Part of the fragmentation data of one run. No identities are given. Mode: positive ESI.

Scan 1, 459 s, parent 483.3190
m/z 72.077:6 72.081:8 85.068:5 121.100:6 124.114:6 137.137:6 161.066:5 165.127:5 175.110:6 179.116:5 191.130:6 211.199:7 231.167:7 249.186:11 250.196:6 251.172:7 320.258:100 320.278:14 321.161:5 321.269:8 338.272:17 339.270:12 340.149:5 342.090:8 361.197:5 366.263:5 388.212:5 391.339:7 392.332:6 419.329:10 424.177:6 437.337:15 442.375:6 467.224:5 467.308:7 483.312:11

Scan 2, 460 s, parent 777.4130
m/z 116.071:2 274.120:15 279.141:3 290.115:3 371.244:2 389.183:2 390.186:4 437.183:58 438.186:7 507.250:2 552.247:100 553.253:20 634.367:2 662.371:6 691.574:3 759.428:2 760.416:2 777.409:15

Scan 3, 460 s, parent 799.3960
m/z 342.175:1 379.034:1 456.227:1 468.085:1 569.528:1 569.800:1 611.713:1 636.678:3 641.367:1 657.570:1 725.354:1 740.509:1 755.305:1 781.387:1 799.403:100

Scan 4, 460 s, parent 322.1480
m/z 85.101:22 96.041:24 98.994:25 117.072:24 123.090:33 133.104:25 137.095:66 138.968:21 140.037:23 143.085:57 147.129:100 149.062:34 149.100:23 180.986:34 183.108:32 185.101:23 186.018:27 189.164:31 192.095:21 193.125:28 220.179:29 226.089:27 228.109:36 241.112:26 242.083:21 250.151:33 251.166:22 253.001:21 265.182:25 269.234:24 282.046:29 282.227:46 286.186:24 304.197:37 305.183:33 306.224:32

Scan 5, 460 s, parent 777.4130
m/z 116.069:5 146.064:2 151.120:3 221.134:2 274.115:8 274.131:12 274.158:3 280.137:4 371.233:4 388.266:6 389.184:4 407.198:3 409.199:5 427.256:3 437.186:56 438.175:8 438.194:5 474.064:5 479.067:4 499.308:4 500.318:3 509.303:3 535.220:5 540.230:3 549.414:3 552.248:100 553.254:33 626.307:3 662.354:10 663.344:3 675.697:3 679.348:3 723.882:3 743.250:2 759.403:5 777.420:26

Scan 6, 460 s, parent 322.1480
m/z 94.073:33 96.038:42 107.086:52 117.058:37 120.092:57 123.119:42 144.091:57 148.082:39 153.122:34 177.130:34 178.082:42 178.092:49 183.106:66 189.063:49 194.113:54 201.126:34 205.099:33 206.113:42 207.083:40 208.137:52 217.149:45 220.059:45 235.122:42 236.105:37 238.255:34 247.155:52 251.165:42 258.184:60 260.213:45 263.105:36 277.107:49 281.168:39 293.099:34 304.187:100 304.239:40 305.282:33

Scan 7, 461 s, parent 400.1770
m/z 139.038:14 152.077:15 153.089:16 167.094:14 172.166:20 175.036:16 179.157:29 207.058:22 245.076:14 245.184:14 246.201:15 248.126:26 248.137:34 254.206:30 270.114:14 270.184:18 277.136:14 282.139:43 283.115:52 284.120:100 286.170:14 297.036:16 307.174:14 311.175:19 318.247:17 327.195:14 328.146:86 328.156:26 343.140:37 343.153:38 344.137:86 355.181:18 360.232:15 382.288:31 383.158:19 383.234:23

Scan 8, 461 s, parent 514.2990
m/z 83.052:16 152.109:38 167.068:24 170.121:16 177.093:23 186.061:21 214.074:43 217.113:22 219.058:18 247.100:22 248.158:19 252.201:100 263.141:43 270.209:19 284.830:30 314.129:38 319.101:38 324.206:18 327.248:18 329.100:20 330.924:28 341.255:20 365.198:17 365.664:18 367.138:18 383.170:17 403.159:21 406.206:21 423.221:29 447.242:18 453.219:32 457.202:21 467.119:21 497.247:25 497.371:23 507.297:24

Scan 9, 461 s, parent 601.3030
m/z 121.036:27 143.012:23 171.061:23 176.089:36 207.068:97 207.079:52 229.050:100 230.051:37 239.091:24 243.149:24 260.109:33 264.126:26 290.140:21 299.082:23 355.076:37 371.211:38 378.229:23 390.773:53 449.071:30 449.104:24 464.313:34 467.101:88 481.213:41 507.783:21 527.321:33 548.379:26 560.130:23 560.193:28 572.294:23 572.832:77 574.851:36 579.335:26 583.285:22 584.433:22 592.305:30 592.818:38

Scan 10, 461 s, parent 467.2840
m/z 105.071:24 121.073:90 131.083:22 143.090:33 155.108:22 175.099:30 189.162:28 191.173:31 208.100:22 219.142:66 230.116:22 234.037:25 236.119:27 239.070:59 279.123:36 283.134:31 292.176:28 306.190:29 317.214:22 332.070:49 334.181:22 338.114:40 345.076:25 345.087:38 368.148:38 369.201:24 382.168:100 383.189:42 399.106:23 421.098:42 427.228:46 431.266:38 450.084:42 450.220:37 450.244:36 451.304:23

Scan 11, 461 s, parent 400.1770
m/z 83.054:12 100.117:9 137.083:12 140.876:7 165.057:10 183.118:13 200.064:9 201.135:7 203.115:14 207.066:10 208.059:10 209.114:8 213.222:8 228.945:11 272.092:9 281.136:10 282.147:12 283.118:25 284.120:100 285.065:7 285.113:11 291.250:16 295.193:9 298.198:9 301.152:9 321.191:11 328.136:10 328.152:36 343.136:8 344.151:17 345.127:10 345.148:21 354.235:7 361.158:15 383.219:8 387.193:8

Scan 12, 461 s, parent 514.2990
m/z 67.055:30 139.070:22 152.108:100 155.068:23 206.136:33 214.112:26 216.116:26 219.184:34 235.105:24 246.113:28 246.154:49 298.223:30 340.057:29 340.262:26 342.239:38 348.100:39 351.199:23 357.178:26 360.293:30 361.798:23 389.099:23 396.010:35 409.182:25 411.027:26 412.196:27 423.259:23 432.680:24 436.662:28 442.314:23 443.209:23 452.285:50 465.249:24 475.195:23 479.259:35 485.276:56 497.324:31

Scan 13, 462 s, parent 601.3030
m/z 101.060:55 109.072:45 149.024:42 171.006:29 175.083:35 195.107:29 207.073:58 229.051:100 252.107:45 262.110:66 269.117:31 273.143:77 303.198:57 305.148:70 369.213:31 413.138:76 433.196:33 435.248:34 467.091:79 467.111:41 484.242:93 499.246:30 499.320:55 517.105:35 521.156:33 528.747:86 547.327:32 552.184:48 555.312:38 560.973:38 572.291:93 572.307:80 572.784:29 575.824:31 583.348:28 594.688:29

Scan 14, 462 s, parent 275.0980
m/z 77.040:10 105.034:100 106.038:4 129.071:2 137.060:23 143.087:3 169.102:10 173.058:2 187.112:3 215.107:3

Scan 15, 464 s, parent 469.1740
m/z 107.050:7 108.062:5 136.077:20 183.050:6 190.083:6 190.171:6 217.037:8 218.090:7 225.105:7 243.098:6 272.077:8 273.090:9 275.124:6 285.044:6 291.149:6 293.123:10 296.337:8 302.130:11 303.222:6 307.121:16 310.114:6 316.126:100 316.137:27 317.120:6 317.142:8 322.135:6 322.146:6 329.147:6 337.667:20 380.161:6 383.104:7 410.178:12 420.303:6 422.172:7 434.227:8 439.367:7

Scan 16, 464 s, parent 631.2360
m/z 91.058:13 126.127:6 140.062:5 152.113:6 156.037:9 202.124:5 217.171:7 239.153:15 241.167:10 258.170:6 261.052:5 290.143:6 307.189:5 324.175:5 340.139:6 351.148:16 374.153:5 402.708:6 407.110:6 408.685:6 410.026:7 427.235:6 441.704:10 455.728:10 463.139:6 468.200:8 530.380:8 541.774:10 545.805:7 571.172:6 590.224:5 591.050:8 593.398:6 607.652:11 621.331:14 631.237:100

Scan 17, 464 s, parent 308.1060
m/z 91.055:48 119.072:20 131.074:40 133.103:34 144.052:27 147.115:24 149.079:20 151.068:31 152.074:51 153.046:34 153.068:20 158.110:25 164.147:22 165.092:23 175.084:34 179.115:21 179.149:24 194.104:21 196.092:23 198.115:57 201.082:65 206.144:20 210.124:21 213.129:20 222.070:20 223.148:70 225.090:25 261.155:29 262.213:23 263.122:40 264.170:20 266.141:29 271.073:27 276.076:20 279.205:100 291.215:52

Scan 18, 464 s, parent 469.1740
m/z 80.063:10 85.067:7 104.982:13 105.070:16 118.064:13 136.075:14 152.105:9 182.112:10 213.096:10 225.091:16 228.110:9 243.100:12 247.107:8 247.141:8 248.184:7 259.142:15 281.134:17 288.157:7 293.107:8 296.337:15 298.202:8 307.123:18 307.141:25 308.120:7 316.128:100 317.131:10 321.228:13 323.158:8 337.679:18 410.259:12 410.285:15 426.367:11 427.191:8 433.760:8 451.206:9 467.218:7

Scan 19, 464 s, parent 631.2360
m/z 130.091:58 135.079:37 156.081:39 230.169:61 235.134:35 240.116:54 250.166:100 252.177:35 283.237:42 283.702:47 307.180:36 325.184:53 347.148:39 368.182:36 426.095:60 431.157:61 448.190:33 449.224:33 459.285:43 463.273:32 498.253:32 510.202:39 512.989:46 537.312:32 539.781:76 556.327:71 560.269:47 588.327:40 595.304:35 596.339:61 599.394:33 601.333:44 603.254:36 613.252:99 614.268:86 614.322:74

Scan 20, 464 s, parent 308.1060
m/z 95.053:35 107.042:25 117.055:25 118.063:25 121.096:29 122.068:24 123.066:30 131.089:38 136.081:23 137.095:38 147.117:24 151.109:23 155.076:35 159.119:39 167.126:23 174.140:100 178.123:35 180.127:35 181.051:23 185.136:51 207.140:47 208.218:53 209.056:28 223.125:28 224.121:23 225.121:26 233.007:37 249.143:23 263.164:42 265.090:47 265.122:34 266.214:26 277.116:26 278.204:76 290.188:28 293.225:27

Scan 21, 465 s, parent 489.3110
m/z 133.063:39 133.102:37 155.063:58 155.073:69 170.045:43 207.059:37 231.019:43 231.192:70 247.141:76 247.167:47 261.155:57 306.172:70 307.120:41 314.020:81 339.204:63 340.127:41 349.150:51 357.873:49 376.139:86 381.239:43 415.265:37 427.266:40 429.113:57 430.262:37 431.255:49 443.202:44 443.219:39 443.247:100 444.258:59 445.219:66 446.229:54 449.308:41 453.067:43 457.249:46 472.213:64 472.284:74

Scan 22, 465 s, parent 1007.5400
m/z 207.024:24 351.071:27 384.142:25 425.231:32 426.315:28 438.247:29 447.273:25 455.203:35 458.249:31 459.104:26 472.084:34 519.480:26 549.158:29 551.125:25 565.129:28 581.313:25 592.748:32 666.289:34 681.085:34 681.383:36 746.263:27 751.363:25 754.437:28 797.333:33 831.400:33 857.460:25 862.988:24 901.409:56 908.466:27 950.559:33 962.546:33 976.317:100 982.492:25 986.929:42 1000.016:53 1004.245:58

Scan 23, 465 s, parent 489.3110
m/z 109.050:36 151.064:43 166.118:38 171.126:38 178.097:36 213.117:39 216.048:42 224.242:43 227.108:36 232.141:49 235.094:36 247.255:46 250.141:39 252.109:94 268.115:45 273.159:100 278.112:65 285.114:36 293.095:36 293.146:49 294.145:52 309.117:36 318.245:38 337.038:45 343.025:68 345.122:41 355.247:48 357.155:39 409.100:38 410.333:62 435.296:36 439.372:43 445.272:38 446.221:43 471.265:41 471.295:43

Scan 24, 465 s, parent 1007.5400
m/z 211.148:6 233.078:5 318.124:6 431.213:14 477.197:4 504.711:6 509.354:5 519.424:5 529.219:5 531.220:4 537.207:5 550.668:5 646.933:7 696.233:5 712.333:5 734.302:6 774.957:4 780.745:5 805.202:4 816.565:4 836.688:10 859.492:5 872.166:5 895.591:9 906.528:5 914.184:6 921.147:5 928.000:5 934.254:4 937.511:5 958.951:14 968.925:10 990.444:4 990.536:11 997.992:5 1007.548:100

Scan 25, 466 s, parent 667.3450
m/z 140.071:38 165.103:100 174.160:35 199.107:41 204.143:80 233.141:60 251.152:40 269.112:56 273.151:62 290.156:42 315.142:45 317.029:40 331.092:34 339.867:50 349.183:71 351.100:40 393.193:34 410.270:46 433.095:55 435.237:87 437.186:35 453.124:78 454.139:39 530.781:81 532.184:41 553.610:41 572.494:61 579.724:46 599.387:36 604.297:38 607.332:47 610.935:36 628.386:36 633.362:61 638.844:80 650.283:45

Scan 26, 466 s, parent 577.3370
m/z 193.013:57 206.130:34 219.033:38 251.069:41 261.173:49 269.091:59 283.137:70 290.172:100 296.138:58 306.667:41 307.189:53 320.652:36 327.153:46 329.129:35 350.980:39 354.216:34 358.750:42 367.269:61 372.147:34 385.180:34 386.228:47 394.238:35 408.209:50 412.210:36 436.268:38 438.184:35 450.673:53 457.221:89 462.137:38 505.324:34 505.344:91 517.328:54 532.054:50 533.171:42 536.222:39 544.266:38

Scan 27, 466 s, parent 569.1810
m/z 137.100:63 149.095:39 149.103:42 165.072:44 169.094:42 194.080:47 206.018:58 209.072:100 229.046:89 241.152:39 247.063:61 260.209:60 273.198:39 274.133:56 312.121:56 345.128:44 379.177:56 385.138:61 390.157:55 397.091:55 397.156:50 397.204:45 404.238:39 441.322:60 446.217:53 461.309:61 464.191:77 498.258:69 507.360:74 525.245:98 528.153:39 540.281:56 551.210:40 552.100:56 552.263:82

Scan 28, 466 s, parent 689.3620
m/z 178.062:2 230.154:3 249.117:2 287.126:2 332.225:3 339.212:4 362.093:4 399.206:2 412.183:3 413.109:2 413.718:4 428.422:2 430.215:4 457.189:3 461.251:5 464.264:2 476.219:5 492.905:3 517.156:5 533.198:5 554.286:3 556.288:2 619.310:2 623.714:2 628.856:2 629.208:3 629.337:3 644.315:2 655.276:3 663.391:3 672.393:4 680.314:2 689.368:100

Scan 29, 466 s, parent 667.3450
m/z 121.101:33 134.131:75 135.092:85 159.091:33 178.122:33 195.143:50 201.173:44 221.132:49 227.087:35 227.101:33 229.057:37 266.117:45 278.151:37 307.196:46 331.157:49 337.146:33 346.255:44 349.201:39 352.182:36 359.165:54 382.142:39 396.243:45 403.181:61 429.208:42 453.121:87 509.742:50 518.291:83 570.430:35 573.323:61 608.314:33 632.372:48 638.324:39 638.355:100 649.364:51 651.358:79 658.351:39

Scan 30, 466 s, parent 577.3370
m/z 113.064:59 135.080:59 139.115:70 146.049:61 158.084:52 195.126:82 197.122:59 203.120:52 249.109:61 267.096:55 284.865:61 289.117:84 301.118:54 309.117:73 311.201:52 335.304:100 355.209:61 370.165:64 371.206:79 373.127:57 387.220:84 405.222:93 430.280:62 460.085:55 460.134:73 460.244:82 465.936:64 482.154:52 513.455:59 527.233:54 536.244:70 553.263:62 554.872:54 559.300:70 560.400:68 566.926:54

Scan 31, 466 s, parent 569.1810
m/z 124.040:34 126.055:51 161.091:31 171.107:34 199.100:42 247.055:38 249.118:49 252.102:32 259.133:38 279.119:54 285.143:41 291.180:32 298.158:45 317.105:77 325.157:41 367.195:100 380.188:41 389.299:31 396.163:32 407.177:39 410.120:54 413.166:32 423.234:39 425.302:32 458.554:36 471.212:58 481.270:31 482.230:34 507.262:36 508.221:38 512.169:31 529.277:34 532.296:32 534.264:34 556.136:53 560.784:36

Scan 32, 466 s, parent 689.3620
m/z 89.065:3 119.083:2 161.100:3 177.118:3 244.096:3 245.124:2 255.086:2 320.120:3 321.088:2 325.177:2 339.695:4 356.128:2 357.211:4 399.161:3 402.322:4 407.204:4 419.703:2 465.234:4 467.288:2 474.147:3 493.121:3 518.901:2 562.720:2 567.124:2 608.381:2 616.744:3 623.723:2 645.362:2 649.831:2 654.370:3 662.326:3 664.345:2 672.233:2 689.369:100

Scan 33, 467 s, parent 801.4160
m/z 146.064:6 222.259:4 250.184:6 261.141:5 274.119:15 279.131:5 292.141:8 361.174:5 381.192:4 389.179:5 393.175:4 395.227:5 412.173:5 437.175:21 437.191:38 437.712:4 438.179:5 441.243:4 505.775:5 523.296:7 552.247:100 553.231:9 553.255:30 553.278:6 586.098:9 629.837:11 663.415:11 676.902:9 686.349:6 687.332:4 691.335:6 739.195:6 784.246:6 784.413:5 784.443:9 801.411:16

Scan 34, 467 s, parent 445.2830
m/z 116.071:36 121.111:49 123.038:23 151.054:61 162.097:26 201.170:38 203.126:27 209.876:23 219.173:24 259.141:22 263.136:76 263.200:38 265.257:66 267.181:31 269.174:23 276.093:35 278.184:32 287.211:23 295.145:26 325.102:22 334.226:35 344.273:37 346.206:32 363.277:24 367.865:30 371.222:29 383.233:42 383.244:22 392.238:32 401.198:23 401.249:45 405.189:43 405.210:100 427.252:50 428.223:54 428.349:27

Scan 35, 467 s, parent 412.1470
m/z 100.123:3 103.043:7 149.030:5 159.114:3 162.019:3 164.041:2 177.133:3 179.152:3 193.060:2 209.133:2 210.232:5 233.080:2 243.142:3 244.134:3 246.123:2 246.158:3 252.178:2 255.106:3 259.114:7 271.135:3 280.142:3 282.150:3 287.101:4 289.147:3 295.701:2 297.038:13 305.666:2 307.173:3 311.072:3 330.809:2 355.178:2 380.147:100 381.153:19 382.156:4

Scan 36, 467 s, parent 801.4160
m/z 146.055:6 148.016:13 200.100:9 248.185:7 274.123:19 275.136:6 348.072:5 353.186:6 389.159:5 390.183:10 415.239:8 425.280:6 437.173:17 437.188:61 438.202:5 439.204:14 456.208:6 474.363:5 523.300:16 523.314:5 552.249:100 553.244:17 588.768:17 591.317:6 605.337:13 646.080:6 658.364:10 687.349:5 760.318:8 766.371:6 775.234:5 783.034:6 784.381:8 784.440:8 784.516:5 801.414:12

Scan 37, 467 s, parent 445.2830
m/z 96.058:75 107.083:43 108.091:66 118.056:46 120.090:84 123.047:48 126.128:64 161.101:84 183.118:43 194.079:55 213.124:48 219.094:45 256.266:48 257.265:64 259.210:73 273.104:52 275.156:50 280.771:61 283.164:98 295.197:79 302.061:61 310.944:52 321.131:68 322.041:46 355.107:45 363.131:62 363.252:62 363.832:46 367.274:100 375.063:52 378.238:46 387.158:64 387.186:48 401.170:61 405.137:59 429.274:64

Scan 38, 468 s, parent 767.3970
m/z 120.084:1 123.046:1 234.174:1 281.166:1 332.229:1 339.128:4 359.200:1 428.726:1 460.201:1 471.214:1 487.964:1 500.718:3 508.235:1 518.297:1 519.478:2 533.947:1 546.173:1 557.313:1 570.942:1 571.340:2 591.218:1 599.984:3 602.789:2 635.381:1 659.200:1 667.248:1 695.503:1 699.332:1 718.710:1 725.392:1 731.432:1 749.573:1 757.704:1 759.801:2 761.575:1 767.405:100

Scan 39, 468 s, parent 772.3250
m/z 119.086:1 177.097:1 177.121:1 199.082:2 238.178:1 277.173:1 320.256:1 334.165:1 341.084:1 403.070:1 404.255:2 428.178:1 448.247:2 459.298:1 482.676:1 491.274:1 509.144:2 528.480:1 557.803:1 559.262:1 561.137:3 594.798:1 601.238:1 643.306:1 670.584:1 691.207:1 707.099:3 713.217:2 714.312:2 737.858:1 742.320:2 754.262:1 754.317:1 754.343:1 754.405:1 772.328:100

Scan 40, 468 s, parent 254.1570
m/z 55.055:36 91.052:84 92.059:53 93.069:67 94.080:50 95.081:34 95.093:74 113.981:40 119.092:99 128.066:55 135.118:48 147.088:36 149.135:40 155.104:75 158.096:70 162.146:57 166.074:34 170.105:65 171.101:34 172.102:82 174.143:40 179.183:43 183.101:35 183.108:100 184.060:51 184.086:57 184.113:94 193.194:36 199.108:38 204.181:34 218.782:43 224.151:37 225.145:40 226.070:36 239.172:62 241.094:48

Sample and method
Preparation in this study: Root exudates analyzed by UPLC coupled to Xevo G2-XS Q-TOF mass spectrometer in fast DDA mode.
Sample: run type: pooled QC
Project: CoverCrop RootExudates LCMS/MS DDA
Accession: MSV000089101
